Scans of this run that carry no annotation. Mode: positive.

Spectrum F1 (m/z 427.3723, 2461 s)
msms = [
    (111.042,100),
    (101.058,70),
    (129.053,49),
    (165.089,10),
    (427.368,4),
    (324.318,4),
    (281.068,4),
    (331.050,3),
    (228.998,3),
    (241.916,2),
    (166.036,2),
    (210.988,2),
    (359.217,2),
    (173.134,2),
    (188.049,2)
]

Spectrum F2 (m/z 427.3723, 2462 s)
msms = [
    (269.147,100),
    (287.234,23),
    (409.324,12),
    (129.014,11),
    (410.235,4),
    (111.120,3),
    (239.089,2),
    (367.171,2)
]

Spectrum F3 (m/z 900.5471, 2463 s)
msms = [
    (815.412,100),
    (882.641,62),
    (715.726,19),
    (738.521,16),
    (786.710,14),
    (780.532,12),
    (891.613,12),
    (816.173,11),
    (842.127,10),
    (547.681,9),
    (545.202,8),
    (528.558,8),
    (567.421,8),
    (587.536,7),
    (856.940,7),
    (710.229,7),
    (635.753,6),
    (754.003,6),
    (184.013,6),
    (640.618,6),
    (854.599,6),
    (819.540,6),
    (746.707,6),
    (588.229,5),
    (509.170,5),
    (590.316,5),
    (883.550,5),
    (739.389,5),
    (305.942,5),
    (869.982,4),
    (868.428,4),
    (779.623,4),
    (616.162,4),
    (864.372,4),
    (773.590,4),
    (705.117,4)
]

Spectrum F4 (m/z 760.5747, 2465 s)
msms = [
    (183.977,100),
    (742.594,45),
    (522.369,24),
    (496.361,17),
    (619.658,11),
    (505.228,6),
    (743.500,5),
    (504.223,5),
    (547.337,5),
    (281.044,4),
    (575.664,4),
    (431.121,3),
    (283.054,3),
    (700.435,3),
    (494.469,2),
    (725.526,2),
    (415.880,2)
]

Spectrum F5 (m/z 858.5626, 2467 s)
msms = [
    (840.586,100),
    (771.546,91),
    (841.560,70),
    (673.623,64),
    (598.533,48),
    (738.668,37),
    (773.627,35),
    (691.506,26),
    (822.696,24),
    (760.555,23),
    (795.410,22),
    (597.594,21),
    (798.537,21),
    (184.047,20),
    (816.489,20),
    (784.682,18),
    (461.192,18),
    (799.624,15),
    (794.507,15),
    (723.475,15),
    (850.192,15),
    (454.424,14),
    (824.616,13),
    (817.437,13),
    (570.363,13),
    (640.674,12),
    (826.367,12),
    (830.442,12),
    (749.593,12),
    (478.508,11),
    (606.256,11),
    (772.810,11),
    (501.996,11),
    (215.068,10),
    (307.093,10),
    (774.399,10)
]

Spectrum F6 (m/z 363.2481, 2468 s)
msms = [
    (149.021,100),
    (322.849,28),
    (109.100,20),
    (95.084,14),
    (123.115,13),
    (123.079,8),
    (251.042,8),
    (289.245,7),
    (216.969,7),
    (107.084,7),
    (275.827,7),
    (316.919,7),
    (117.155,7),
    (123.894,7),
    (220.833,6),
    (199.127,6),
    (171.198,6),
    (155.017,6),
    (186.805,5)
]

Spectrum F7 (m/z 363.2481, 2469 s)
msms = [
    (247.046,100),
    (99.061,29),
    (148.964,25),
    (345.280,24),
    (265.036,18),
    (302.975,9),
    (346.199,6),
    (245.948,5),
    (195.093,4),
    (327.236,3),
    (305.112,3),
    (137.122,3),
    (256.737,3),
    (321.247,3),
    (261.111,2),
    (284.154,2)
]

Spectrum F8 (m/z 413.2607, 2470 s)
msms = [
    (395.286,100),
    (301.188,34),
    (255.176,22),
    (269.181,21),
    (396.279,13),
    (128.942,11),
    (273.176,6),
    (287.163,5),
    (313.111,5),
    (353.313,5),
    (352.234,5),
    (355.129,5),
    (285.124,5),
    (356.292,5),
    (370.094,4),
    (309.051,4),
    (357.184,4),
    (382.661,4),
    (302.070,3),
    (349.253,3),
    (378.381,3),
    (365.120,3),
    (281.270,3),
    (367.651,3),
    (239.170,3),
    (223.134,2),
    (367.030,2),
    (283.306,2),
    (226.987,2),
    (189.129,2),
    (325.240,2),
    (197.128,2)
]

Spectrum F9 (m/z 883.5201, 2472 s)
msms = [
    (623.638,100),
    (798.547,50),
    (283.032,24),
    (865.379,23),
    (824.207,17),
    (874.748,17),
    (622.975,16),
    (698.633,14),
    (839.484,14),
    (824.914,13),
    (641.514,12),
    (553.432,12),
    (848.710,10),
    (796.493,9),
    (596.649,8),
    (601.720,8),
    (697.152,7),
    (859.755,7),
    (583.093,7),
    (825.609,6),
    (732.622,6),
    (584.839,6),
    (763.271,6),
    (847.397,6),
    (757.625,6),
    (772.533,6),
    (841.210,5),
    (611.495,5),
    (503.392,5),
    (691.543,5),
    (638.601,5),
    (774.090,5),
    (393.419,4),
    (504.993,4),
    (563.390,4),
    (296.969,4)
]

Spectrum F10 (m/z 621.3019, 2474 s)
msms = [
    (565.274,100),
    (509.184,38),
    (335.134,17),
    (271.162,12),
    (433.161,11),
    (241.205,7),
    (279.047,5),
    (453.220,4),
    (215.055,3)
]

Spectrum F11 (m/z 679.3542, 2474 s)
msms = [
    (184.070,100),
    (185.074,30),
    (186.075,20),
    (133.085,7),
    (292.231,4),
    (200.079,4),
    (124.163,4),
    (224.023,4),
    (529.916,4),
    (543.430,4),
    (201.858,3),
    (116.930,3),
    (158.110,3),
    (575.096,3)
]

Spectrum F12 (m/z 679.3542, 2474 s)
msms = [
    (662.481,100),
    (183.974,64),
    (661.490,62),
    (660.433,32),
    (621.466,26),
    (184.989,21),
    (619.140,14),
    (492.199,10),
    (366.901,10),
    (517.878,9),
    (467.162,8),
    (623.349,8),
    (279.185,8),
    (505.323,7),
    (643.511,7),
    (347.013,6),
    (635.308,6),
    (611.890,6),
    (670.696,6),
    (603.306,6),
    (649.601,6),
    (651.608,6),
    (549.637,5),
    (594.857,5),
    (636.059,5),
    (632.906,5),
    (443.361,5),
    (476.515,5),
    (243.115,4),
    (534.353,4),
    (652.377,4),
    (486.083,4),
    (573.573,4),
    (577.523,4),
    (479.290,4),
    (659.241,3)
]

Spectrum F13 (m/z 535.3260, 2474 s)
msms = [
    (423.202,100),
    (479.264,25),
    (367.141,11),
    (535.324,2)
]

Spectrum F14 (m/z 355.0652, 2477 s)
msms = [
    (266.959,100),
    (337.293,23),
    (102.996,14),
    (255.151,8),
    (285.057,7),
    (267.917,7),
    (338.291,6),
    (175.096,5),
    (339.067,5),
    (113.086,5),
    (296.153,4),
    (295.136,4),
    (131.094,4),
    (176.106,3),
    (294.151,2),
    (313.290,2),
    (269.039,2)
]

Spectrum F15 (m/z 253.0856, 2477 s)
msms = [
    (108.925,100),
    (116.966,73),
    (168.982,71),
    (229.920,53),
    (195.033,32),
    (132.961,24),
    (150.953,16),
    (126.935,15),
    (95.084,14),
    (239.915,12),
    (109.100,11),
    (98.983,10),
    (123.115,10),
    (193.000,9),
    (138.991,8),
    (196.166,8),
    (235.180,8),
    (140.989,7),
    (211.025,6),
    (150.972,6),
    (123.078,6),
    (139.110,6),
    (211.144,5),
    (121.099,5),
    (137.131,4),
    (149.131,4),
    (189.164,4),
    (120.979,4),
    (235.105,4),
    (135.115,4),
    (107.084,4),
    (197.114,4),
    (207.206,4),
    (138.126,4),
    (228.993,4),
    (113.930,3)
]

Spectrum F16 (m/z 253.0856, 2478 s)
msms = [
    (210.955,100),
    (194.957,98),
    (235.120,92),
    (193.046,49),
    (59.051,34),
    (217.158,17),
    (207.206,13),
    (177.033,11),
    (155.073,7),
    (197.086,7),
    (169.002,6),
    (137.071,6),
    (175.019,6),
    (133.041,5),
    (109.117,5),
    (191.183,4),
    (236.168,4),
    (196.084,4),
    (125.065,4),
    (139.094,3),
    (153.124,3),
    (225.144,3),
    (209.026,3),
    (143.141,3),
    (85.095,2),
    (179.116,2)
]

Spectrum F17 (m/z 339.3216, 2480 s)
msms = [
    (95.084,100),
    (109.100,77),
    (97.100,61),
    (123.115,47),
    (267.264,46),
    (111.115,33),
    (137.130,23),
    (249.254,12),
    (151.146,8),
    (125.131,6),
    (121.099,6),
    (135.115,6),
    (165.162,5),
    (149.130,4),
    (265.249,4),
    (179.176,4),
    (247.238,3),
    (139.110,3),
    (163.146,3),
    (153.125,3),
    (177.161,3),
    (193.193,3),
    (304.303,2),
    (99.079,2),
    (113.131,2),
    (99.115,2),
    (93.069,2)
]

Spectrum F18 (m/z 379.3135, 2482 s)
msms = [
    (361.276,100),
    (362.195,35),
    (370.686,32),
    (343.323,30),
    (319.286,22),
    (351.324,16),
    (151.075,14),
    (363.098,13),
    (337.365,13),
    (299.741,11),
    (236.993,11),
    (333.148,10),
    (277.265,9),
    (291.328,8),
    (317.038,8),
    (321.306,7),
    (336.192,7),
    (267.218,7),
    (293.211,6),
    (313.242,6),
    (250.037,5),
    (263.229,5),
    (303.187,5),
    (163.065,5),
    (262.056,5),
    (239.140,5),
    (289.251,5),
    (273.304,4),
    (152.038,4),
    (259.115,4),
    (83.034,4),
    (233.122,4),
    (179.176,4),
    (264.127,4),
    (205.250,4),
    (157.204,4)
]

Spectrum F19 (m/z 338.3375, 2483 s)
msms = [
    (321.252,100),
    (303.313,47),
    (320.331,12),
    (282.313,7),
    (240.302,7),
    (212.083,6),
    (268.306,6),
    (198.179,5),
    (254.258,4),
    (123.061,4),
    (237.285,3),
    (181.155,3),
    (226.281,3),
    (233.295,3),
    (177.229,3),
    (125.131,2),
    (170.110,2)
]

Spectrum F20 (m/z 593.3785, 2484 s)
msms = [
    (576.582,100),
    (575.645,77),
    (533.327,77),
    (585.091,71),
    (575.038,54),
    (577.374,42),
    (557.285,41),
    (470.363,32),
    (534.247,30),
    (535.614,29),
    (584.441,27),
    (532.284,25),
    (535.013,24),
    (519.879,22),
    (489.292,21),
    (537.208,19),
    (295.355,19),
    (550.148,19),
    (515.668,19),
    (499.224,18),
    (551.157,17),
    (400.190,17),
    (494.448,17),
    (345.249,17),
    (506.133,16),
    (517.482,16),
    (508.046,15),
    (509.045,15),
    (481.368,15),
    (440.192,14),
    (432.438,14),
    (265.232,14),
    (529.478,14),
    (542.383,13),
    (549.182,13),
    (566.275,13)
]

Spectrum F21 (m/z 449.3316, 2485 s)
msms = [
    (431.337,100),
    (393.142,45),
    (389.168,32),
    (432.237,31),
    (405.808,29),
    (413.191,24),
    (391.207,20),
    (346.408,14),
    (414.149,13),
    (343.784,13),
    (426.348,12),
    (386.083,12),
    (342.727,10),
    (419.026,9),
    (392.104,8),
    (361.348,7),
    (301.094,7),
    (109.056,7),
    (295.280,6),
    (371.195,6),
    (390.264,6),
    (139.178,5),
    (356.153,5),
    (347.077,5),
    (284.087,5),
    (207.179,5),
    (381.212,5),
    (148.017,5),
    (373.013,5),
    (291.218,5),
    (349.146,5),
    (142.167,5),
    (245.114,4),
    (167.031,4),
    (222.095,4),
    (190.049,4)
]

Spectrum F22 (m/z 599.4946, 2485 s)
msms = [
    (599.493,100),
    (95.084,58),
    (109.100,42),
    (121.099,34),
    (135.115,34),
    (123.115,28),
    (107.084,28),
    (93.069,22),
    (133.099,20),
    (163.146,16),
    (149.130,15),
    (137.130,13),
    (263.233,12),
    (147.114,12),
    (97.100,12),
    (119.084,12),
    (161.130,11),
    (91.053,10),
    (105.068,8),
    (175.146,6),
    (237.219,6),
    (265.248,5),
    (245.224,5),
    (111.115,5),
    (133.084,4),
    (151.144,4),
    (145.098,4),
    (177.160,4),
    (131.083,4),
    (491.235,4),
    (153.124,4),
    (113.095,4),
    (97.064,4),
    (111.079,3),
    (189.161,3),
    (540.788,3)
]

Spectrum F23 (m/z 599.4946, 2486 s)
msms = [
    (319.204,100),
    (581.421,98),
    (582.464,63),
    (263.184,54),
    (591.193,51),
    (539.337,43),
    (590.330,26),
    (541.393,25),
    (177.191,24),
    (543.400,23),
    (458.684,23),
    (313.297,23),
    (572.981,19),
    (317.292,17),
    (523.525,17),
    (175.094,16),
    (556.644,15),
    (537.409,15),
    (269.256,15),
    (553.445,14),
    (570.937,14),
    (314.304,13),
    (195.149,13),
    (287.027,13),
    (554.351,12),
    (339.281,12),
    (535.654,12),
    (513.278,11),
    (303.230,11),
    (173.184,11),
    (337.376,11),
    (125.042,11),
    (326.333,11),
    (564.180,11),
    (511.421,11),
    (475.313,11)
]

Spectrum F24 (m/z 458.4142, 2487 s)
msms = [
    (325.306,100),
    (458.414,98),
    (174.146,36),
    (156.136,7),
    (440.404,5)
]

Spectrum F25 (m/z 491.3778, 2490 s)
msms = [
    (473.398,100),
    (474.335,26),
    (431.317,26),
    (483.477,24),
    (455.162,23),
    (433.282,14),
    (449.256,12),
    (464.893,12),
    (427.365,11),
    (357.302,11),
    (373.083,8),
    (270.265,8),
    (406.150,8),
    (416.684,8),
    (322.977,7),
    (414.356,7),
    (415.355,7),
    (457.183,7),
    (445.794,7),
    (456.192,7),
    (435.242,7),
    (393.422,6),
    (459.216,6),
    (475.085,6),
    (432.008,5),
    (489.533,5),
    (178.092,5),
    (398.389,5),
    (450.109,5),
    (447.091,5),
    (333.275,5),
    (409.860,4),
    (437.940,4),
    (407.194,4),
    (266.870,4),
    (423.184,4)
]

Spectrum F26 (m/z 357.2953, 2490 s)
msms = [
    (287.003,100),
    (316.854,85),
    (267.964,32),
    (285.005,26),
    (115.037,24),
    (286.006,18),
    (326.849,18),
    (268.992,17),
    (288.002,6),
    (227.922,5),
    (266.997,5),
    (341.036,4),
    (298.844,4),
    (270.973,3),
    (317.855,2),
    (133.049,2),
    (303.906,2),
    (283.200,2)
]

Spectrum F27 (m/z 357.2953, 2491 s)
msms = [
    (245.100,100),
    (114.986,28),
    (339.272,27),
    (132.974,24),
    (227.114,16),
    (269.034,11),
    (340.296,10),
    (269.996,6),
    (348.790,5),
    (268.077,4),
    (297.174,4),
    (247.297,4),
    (283.242,3),
    (265.292,3),
    (341.091,3),
    (293.303,3),
    (321.301,3),
    (273.097,3),
    (312.710,2),
    (224.863,2),
    (229.137,2)
]

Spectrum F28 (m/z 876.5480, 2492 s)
msms = [
    (791.545,100),
    (858.360,11),
    (287.049,9),
    (691.742,8),
    (690.863,7),
    (817.524,7),
    (858.988,6),
    (867.612,6),
    (789.586,6),
    (717.687,5),
    (592.183,5),
    (548.258,5),
    (818.401,5),
    (832.046,5),
    (700.582,5),
    (681.526,5),
    (820.689,4),
    (855.090,4),
    (737.507,4),
    (756.724,4),
    (840.413,4),
    (547.390,4),
    (802.732,3),
    (814.806,3),
    (741.951,3),
    (760.804,3),
    (776.214,3),
    (846.068,3),
    (816.672,3),
    (595.444,2),
    (754.534,2),
    (497.496,2),
    (520.130,2),
    (837.524,2),
    (341.306,2)
]

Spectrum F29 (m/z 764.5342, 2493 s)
msms = [
    (746.492,100),
    (623.576,63),
    (184.052,41),
    (579.577,29),
    (747.460,22),
    (435.224,19),
    (437.290,17),
    (705.327,14),
    (463.276,14),
    (720.137,10),
    (267.130,9),
    (481.462,9),
    (667.525,8),
    (679.394,8),
    (722.508,7),
    (480.210,7),
    (564.427,7),
    (577.635,7),
    (454.997,6),
    (706.736,6),
    (683.238,6),
    (578.881,6),
    (185.049,6),
    (688.605,6),
    (409.132,6),
    (532.535,6),
    (691.892,5),
    (339.265,5),
    (487.319,5),
    (593.516,5),
    (508.175,4),
    (589.441,4),
    (701.546,4),
    (728.094,4),
    (521.348,4),
    (741.606,4)
]

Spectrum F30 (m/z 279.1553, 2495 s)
msms = [
    (205.072,100),
    (261.242,66),
    (148.978,26),
    (167.189,25),
    (251.243,10),
    (243.296,9),
    (219.172,6),
    (221.215,5),
    (237.207,4),
    (235.215,4),
    (177.149,4),
    (215.197,3),
    (262.026,3),
    (136.917,3),
    (135.133,3),
    (180.121,2),
    (123.129,2),
    (179.215,2)
]

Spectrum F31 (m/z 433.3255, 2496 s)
msms = [
    (98.983,100),
    (210.947,35),
    (208.950,25),
    (149.021,8),
    (320.914,6),
    (212.944,4),
    (322.912,4)
]

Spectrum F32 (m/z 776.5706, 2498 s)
msms = [
    (183.974,100),
    (758.560,74),
    (759.262,5),
    (512.221,5),
    (591.512,4),
    (733.194,3),
    (716.991,3),
    (184.832,2),
    (678.681,2)
]

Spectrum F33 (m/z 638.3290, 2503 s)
msms = [
    (583.310,100),
    (621.408,67),
    (582.270,43),
    (622.459,36),
    (401.283,17),
    (283.253,16),
    (579.550,15),
    (554.216,13),
    (608.461,12),
    (545.275,12),
    (595.064,10),
    (311.304,10),
    (469.299,9),
    (567.432,9),
    (623.270,9),
    (466.440,8),
    (439.350,7),
    (411.293,7),
    (356.121,7),
    (543.059,6),
    (415.357,5),
    (295.155,5),
    (475.568,5),
    (541.326,5),
    (517.316,5),
    (602.241,5),
    (239.195,5),
    (519.227,5),
    (367.349,4),
    (550.541,4),
    (357.210,4),
    (243.982,4),
    (284.322,4),
    (551.425,4),
    (264.949,4),
    (307.197,4)
]

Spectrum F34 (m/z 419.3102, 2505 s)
msms = [
    (275.082,100),
    (127.039,31),
    (148.928,19),
    (293.123,19),
    (85.074,6),
    (401.269,5),
    (261.174,4),
    (289.130,3),
    (273.866,3),
    (402.200,3),
    (410.794,2)
]

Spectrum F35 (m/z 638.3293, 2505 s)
msms = [
    (582.237,100),
    (526.175,39),
    (581.234,13),
    (525.172,12),
    (393.079,8),
    (394.085,6),
    (311.290,5),
    (337.019,4),
    (283.260,4),
    (184.068,3),
    (133.084,3),
    (266.774,2),
    (267.105,2),
    (593.611,2),
    (152.021,2)
]

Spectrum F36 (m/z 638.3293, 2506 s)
msms = [
    (582.299,100),
    (621.448,36),
    (581.127,16),
    (620.459,11),
    (583.224,3),
    (578.425,3),
    (553.202,3),
    (525.352,2)
]

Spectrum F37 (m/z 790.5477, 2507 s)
msms = [
    (435.183,100),
    (463.201,87),
    (605.604,54),
    (731.680,20),
    (184.062,19),
    (773.354,17),
    (747.432,14),
    (649.649,11),
    (591.479,10),
    (481.421,9),
    (487.350,9),
    (772.224,8),
    (774.117,8),
    (714.538,7),
    (644.243,5),
    (648.707,4),
    (782.052,4),
    (464.453,4),
    (768.441,4),
    (314.344,4),
    (453.360,4),
    (600.542,4),
    (732.790,3),
    (709.299,3),
    (745.464,3),
    (367.285,3),
    (596.596,3),
    (687.124,2),
    (647.730,2),
    (787.132,2),
    (650.821,2),
    (533.380,2),
    (754.474,2),
    (483.210,2),
    (392.310,2)
]

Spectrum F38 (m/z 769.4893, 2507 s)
msms = [
    (339.285,100),
    (311.254,98),
    (120.964,64),
    (431.211,60),
    (459.242,59),
    (184.071,20),
    (333.235,13),
    (361.266,12),
    (195.000,9),
    (413.198,3),
    (121.100,3),
    (135.115,2),
    (95.084,2),
    (441.231,2)
]

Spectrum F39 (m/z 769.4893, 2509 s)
msms = [
    (459.235,100),
    (431.210,86),
    (751.588,13),
    (339.390,8),
    (710.596,7),
    (311.300,5),
    (361.293,2)
]

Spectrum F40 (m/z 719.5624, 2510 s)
msms = [
    (701.557,100),
    (183.963,88),
    (702.468,19),
    (463.408,9),
    (700.634,6),
    (380.411,4),
    (659.638,3),
    (184.888,3),
    (604.514,3),
    (590.375,3),
    (683.381,2),
    (578.586,2),
    (381.324,2),
    (484.181,2)
]

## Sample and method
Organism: Homo sapiens
MS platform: LTQ Orbitrap Velos
Strain: Calu-3
Time: 24 h
Material: cultured lung cells, lipid extract
Extract: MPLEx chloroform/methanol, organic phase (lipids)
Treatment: pandemic H1N1 influenza virus (Cal04)
Method: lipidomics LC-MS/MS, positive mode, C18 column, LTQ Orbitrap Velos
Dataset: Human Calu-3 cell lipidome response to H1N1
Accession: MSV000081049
